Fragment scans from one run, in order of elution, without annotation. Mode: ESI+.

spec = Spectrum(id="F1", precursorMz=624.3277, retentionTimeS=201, data=[(127.0865, 3), (155.0815, 5), (215.1395, 9), (226.1189, 3), (272.1612, 4), (393.9717, 2), (475.9952, 2), (477.9911, 4), (540.0069, 11), (558.0172, 4), (622.0305, 100)])

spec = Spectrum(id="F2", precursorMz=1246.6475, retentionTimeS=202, data=[(436.2623, 3), (482.2970, 5), (493.2779, 3), (539.3207, 9), (707.4140, 11), (708.3328, 7), (708.4120, 5), (709.3369, 3), (764.4332, 9), (765.3577, 9), (765.4343, 3), (766.3552, 4), (932.5241, 2), (975.4963, 9), (976.4984, 6), (1032.5156, 7), (1033.5115, 4), (1246.6481, 100)])

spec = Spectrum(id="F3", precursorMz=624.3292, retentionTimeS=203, data=[(393.9729, 3), (455.9890, 2), (475.9963, 2), (477.9908, 5), (540.0075, 12), (558.0187, 3), (622.0307, 100)])

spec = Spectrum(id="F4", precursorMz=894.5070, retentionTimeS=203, data=[(155.0814, 24), (173.0909, 24), (189.0877, 20), (254.1518, 35), (255.0673, 30), (311.1725, 27), (329.1816, 100), (330.1848, 17), (335.0233, 18), (382.2445, 20), (410.2427, 63), (411.2459, 20), (467.2599, 19), (538.3362, 31), (566.3304, 94), (567.3331, 34), (738.4178, 65), (894.5048, 67)])

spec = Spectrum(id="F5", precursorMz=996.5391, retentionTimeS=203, data=[(155.0811, 6), (173.0926, 12), (189.0883, 10), (229.1564, 18), (255.0632, 9), (286.1752, 8), (329.1823, 5), (335.0234, 8), (383.2297, 100), (384.2317, 22), (515.2444, 5), (596.3031, 6), (614.3167, 25), (615.3176, 8), (683.3845, 7), (768.3931, 8), (993.4972, 6), (996.5403, 55)])

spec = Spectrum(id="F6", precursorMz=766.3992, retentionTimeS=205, data=[(86.0976, 15), (115.0865, 14), (127.0863, 37), (155.0825, 65), (173.0926, 21), (183.1493, 36), (189.0877, 36), (229.1559, 100), (230.1155, 19), (254.1491, 18), (255.0675, 19), (286.1785, 43), (329.1826, 16), (335.0233, 14), (458.2012, 19), (496.3175, 18), (553.3401, 15), (766.4025, 17)])

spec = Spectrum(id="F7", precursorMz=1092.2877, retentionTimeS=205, data=[(155.0813, 24), (189.0882, 22), (361.7013, 41), (446.7375, 100), (447.2372, 46), (485.2046, 30), (503.2116, 36), (560.2335, 26), (722.3929, 26), (738.3464, 26), (756.3507, 54), (892.4705, 68), (893.4714, 30), (948.7943, 29), (949.1354, 33), (949.4667, 34), (949.8057, 25), (968.4811, 24)])

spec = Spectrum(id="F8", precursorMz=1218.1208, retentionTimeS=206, data=[(291.1678, 10), (343.1634, 20), (354.2070, 6), (357.1775, 7), (371.1980, 7), (392.2171, 12), (428.2532, 21), (456.2468, 17), (457.2531, 6), (624.3420, 7), (739.3994, 10), (826.4337, 7), (917.4732, 14), (989.9980, 25), (990.4985, 23), (991.0026, 13), (1079.5806, 8), (1218.1208, 100)])

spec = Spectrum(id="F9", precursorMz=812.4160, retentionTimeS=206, data=[(127.0865, 40), (155.0817, 62), (159.0772, 35), (163.1069, 35), (187.0720, 79), (189.0869, 34), (255.1350, 49), (286.1398, 48), (343.1648, 87), (357.1786, 33), (428.2495, 100), (456.2475, 92), (459.2394, 47), (542.2936, 46), (624.3403, 35), (649.8209, 46), (650.3239, 50), (678.3315, 36)])

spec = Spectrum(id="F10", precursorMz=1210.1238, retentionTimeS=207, data=[(275.1728, 8), (286.1398, 7), (343.1619, 19), (376.2236, 7), (428.2514, 18), (456.2496, 13), (626.3283, 5), (739.3997, 11), (826.4354, 6), (901.4796, 9), (902.4800, 6), (982.0037, 22), (982.5066, 30), (983.0029, 12), (983.5087, 7), (1079.5869, 8), (1136.5983, 6), (1210.1235, 100)])

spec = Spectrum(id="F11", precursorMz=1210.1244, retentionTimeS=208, data=[(171.0758, 8), (275.1712, 13), (343.1633, 18), (376.2202, 12), (428.2525, 23), (456.2476, 21), (624.3389, 9), (739.4033, 8), (740.3989, 7), (826.4465, 7), (901.4731, 16), (902.4816, 7), (981.9985, 28), (982.5013, 32), (983.0022, 20), (983.5079, 7), (1136.6146, 8), (1210.1227, 100)])

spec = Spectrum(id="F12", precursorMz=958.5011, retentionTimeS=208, data=[(169.1353, 25), (254.1517, 17), (284.1259, 13), (337.1872, 30), (355.2002, 26), (365.1847, 22), (372.1893, 17), (383.1971, 12), (422.2058, 67), (423.2093, 18), (440.2171, 25), (525.3060, 34), (535.2886, 20), (553.2997, 78), (554.3031, 25), (682.3577, 22), (682.8589, 12), (958.5031, 100)])

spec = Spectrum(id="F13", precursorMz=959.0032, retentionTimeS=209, data=[(169.1354, 27), (173.0938, 16), (189.0877, 31), (254.1512, 21), (284.1268, 18), (337.1894, 36), (355.2018, 29), (365.1862, 22), (372.1883, 16), (422.2071, 69), (423.2051, 23), (440.2142, 30), (525.3064, 37), (553.3011, 94), (554.3087, 35), (682.3562, 18), (682.8566, 17), (959.0049, 100)])

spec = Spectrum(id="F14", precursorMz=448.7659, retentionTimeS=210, data=[(70.0647, 28), (110.0712, 29), (116.0712, 21), (120.0818, 42), (129.1030, 16), (143.1184, 24), (155.0829, 22), (161.0925, 22), (166.0615, 26), (171.1135, 21), (207.1240, 32), (229.1560, 79), (235.1202, 100), (236.1250, 25), (254.1514, 25), (334.1867, 32), (395.2080, 16), (423.2035, 29)])

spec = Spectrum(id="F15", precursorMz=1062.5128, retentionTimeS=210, data=[(155.0841, 13), (173.0923, 14), (189.0876, 100), (230.1133, 10), (244.1332, 9), (268.1325, 15), (329.1895, 9), (415.1966, 16), (472.2245, 12), (485.2011, 14), (503.2122, 17), (560.2342, 9), (603.2812, 36), (660.3067, 12), (738.3471, 12), (756.3585, 23), (813.3774, 9), (890.5119, 12)])

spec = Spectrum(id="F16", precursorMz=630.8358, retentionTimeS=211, data=[(70.0650, 16), (127.0870, 29), (155.0824, 61), (159.0779, 8), (183.1501, 13), (187.0727, 17), (226.1196, 25), (229.1560, 100), (230.1591, 12), (240.1714, 8), (268.1673, 9), (283.1430, 14), (286.1774, 48), (287.1804, 9), (483.2227, 9), (493.2797, 10), (540.2411, 8), (553.3409, 10)])

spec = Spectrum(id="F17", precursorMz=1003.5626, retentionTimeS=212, data=[(70.0653, 5), (155.0816, 7), (173.0927, 6), (177.0539, 4), (187.1106, 4), (189.0887, 14), (229.1555, 5), (415.1949, 5), (436.2586, 4), (451.2325, 8), (493.2813, 6), (496.3155, 8), (497.3182, 6), (508.2541, 9), (553.3353, 9), (718.3928, 10), (775.4136, 7), (1003.5640, 100)])

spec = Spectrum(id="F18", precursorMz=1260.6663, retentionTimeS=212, data=[(493.2784, 2), (496.3144, 5), (540.2446, 3), (553.3385, 8), (554.3400, 3), (708.3348, 5), (709.3360, 3), (721.4297, 8), (722.4312, 3), (765.3584, 7), (778.4515, 8), (779.4516, 3), (946.5413, 2), (975.4977, 9), (976.5018, 4), (1003.5662, 2), (1032.5211, 5), (1260.6666, 100)])

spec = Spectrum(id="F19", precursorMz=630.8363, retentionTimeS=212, data=[(70.0649, 23), (127.0866, 37), (155.0824, 68), (159.0773, 8), (169.0983, 14), (183.1502, 17), (187.0731, 18), (226.1198, 26), (229.1564, 100), (230.1602, 15), (240.1716, 12), (268.1674, 8), (283.1422, 12), (286.1782, 48), (287.1815, 10), (451.2308, 9), (493.2811, 10), (540.2427, 9)])

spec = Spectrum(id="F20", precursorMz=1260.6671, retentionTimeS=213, data=[(436.2566, 3), (493.2840, 4), (496.3184, 6), (540.2487, 4), (550.2929, 3), (553.3367, 11), (554.3381, 4), (708.3314, 6), (709.3379, 3), (721.4283, 12), (765.3560, 11), (766.3612, 3), (778.4570, 6), (975.4991, 9), (976.5038, 6), (1032.5125, 7), (1033.5089, 5), (1260.6670, 100)])

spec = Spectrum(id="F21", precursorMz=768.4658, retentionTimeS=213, data=[(155.0822, 17), (172.1069, 6), (177.0567, 8), (187.1093, 8), (189.0882, 7), (240.1725, 6), (268.1667, 15), (325.1903, 29), (326.1899, 5), (396.2651, 15), (424.2586, 26), (438.2751, 6), (495.2957, 12), (594.3635, 11), (598.3589, 100), (599.3614, 31), (600.3632, 8), (768.4611, 16)])

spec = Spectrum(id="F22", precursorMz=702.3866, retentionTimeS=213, data=[(86.0595, 9), (127.0868, 9), (155.0821, 23), (171.0777, 25), (227.1380, 11), (242.1524, 16), (263.1408, 44), (264.1450, 9), (270.1465, 31), (284.1619, 21), (320.1637, 42), (327.1688, 24), (355.2359, 18), (383.2313, 15), (440.2522, 12), (589.3017, 48), (590.3052, 19), (702.3857, 100)])

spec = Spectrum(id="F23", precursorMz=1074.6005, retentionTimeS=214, data=[(171.0762, 32), (173.0918, 29), (189.0886, 31), (242.1502, 32), (341.1830, 39), (363.2024, 67), (442.2463, 31), (456.2512, 26), (597.3199, 47), (597.8190, 30), (725.4008, 98), (726.4042, 28), (796.4310, 27), (853.4612, 54), (854.4628, 38), (924.4865, 38), (1073.0698, 42), (1074.6017, 100)])

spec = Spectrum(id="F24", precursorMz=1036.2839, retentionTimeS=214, data=[(171.0782, 30), (173.0937, 16), (189.0891, 38), (242.1515, 20), (270.1459, 30), (284.1634, 16), (341.1832, 35), (343.1624, 19), (363.2041, 46), (442.2440, 28), (456.2452, 34), (597.3201, 41), (597.8228, 36), (725.4008, 100), (726.3985, 44), (853.4570, 62), (854.4683, 28), (924.4976, 35)])

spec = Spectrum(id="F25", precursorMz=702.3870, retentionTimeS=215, data=[(143.1191, 12), (155.0832, 17), (171.0781, 47), (183.1497, 28), (211.1459, 12), (242.1511, 25), (268.1329, 12), (270.1466, 34), (286.1787, 40), (327.1723, 14), (341.1849, 22), (343.1984, 15), (353.2211, 26), (381.2146, 14), (412.2563, 12), (456.2484, 100), (457.2510, 22), (702.3817, 13)])

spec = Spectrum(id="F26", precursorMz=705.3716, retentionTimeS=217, data=[(143.1173, 12), (155.0840, 16), (171.0775, 54), (173.0922, 13), (183.1490, 20), (188.1055, 14), (211.1438, 17), (242.1512, 19), (268.1319, 18), (270.1462, 34), (286.1783, 48), (341.1831, 25), (343.1989, 13), (353.2215, 29), (381.2159, 21), (440.2515, 11), (456.2480, 100), (457.2502, 31)])

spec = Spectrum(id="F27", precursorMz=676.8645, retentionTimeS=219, data=[(86.0962, 39), (171.0777, 61), (171.1147, 18), (199.1821, 66), (227.1778, 57), (229.1568, 73), (242.1510, 27), (284.1635, 36), (284.1993, 100), (285.2029, 19), (327.2415, 26), (355.2380, 19), (399.2285, 53), (415.1997, 23), (432.2247, 32), (499.7892, 51), (500.2892, 21), (602.3324, 50)])

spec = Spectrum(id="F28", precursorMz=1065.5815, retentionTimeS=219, data=[(171.0773, 13), (242.1498, 10), (270.1459, 13), (341.1840, 22), (412.2612, 10), (440.2558, 11), (511.2971, 10), (513.2825, 15), (570.3062, 20), (641.3379, 13), (750.4208, 9), (768.4277, 10), (954.4979, 25), (955.5046, 12), (980.0286, 31), (980.5225, 26), (981.0294, 17), (1065.5798, 100)])

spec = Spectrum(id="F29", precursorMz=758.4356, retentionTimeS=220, data=[(70.0647, 13), (143.1191, 16), (155.0839, 22), (171.0773, 16), (173.0936, 11), (187.1095, 100), (189.0906, 16), (212.1062, 13), (226.1198, 18), (230.1155, 13), (254.1501, 19), (263.1403, 17), (274.1414, 31), (311.1743, 19), (327.1690, 15), (410.2428, 18), (509.3118, 16), (589.3030, 56)])

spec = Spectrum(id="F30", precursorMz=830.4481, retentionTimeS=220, data=[(155.0826, 6), (171.0784, 10), (188.1039, 7), (242.1537, 9), (263.1407, 17), (270.1471, 14), (320.1639, 20), (327.1686, 15), (398.2061, 11), (483.2983, 14), (511.2923, 24), (512.2930, 6), (540.3183, 7), (568.3152, 14), (589.3025, 100), (590.3069, 35), (591.3091, 6), (830.4485, 38)])

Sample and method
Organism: Acinonyx jubatus
Acquired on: maXis
Health: unhealthy (liver necrosis syndrome or other condition)
Material: feces
Data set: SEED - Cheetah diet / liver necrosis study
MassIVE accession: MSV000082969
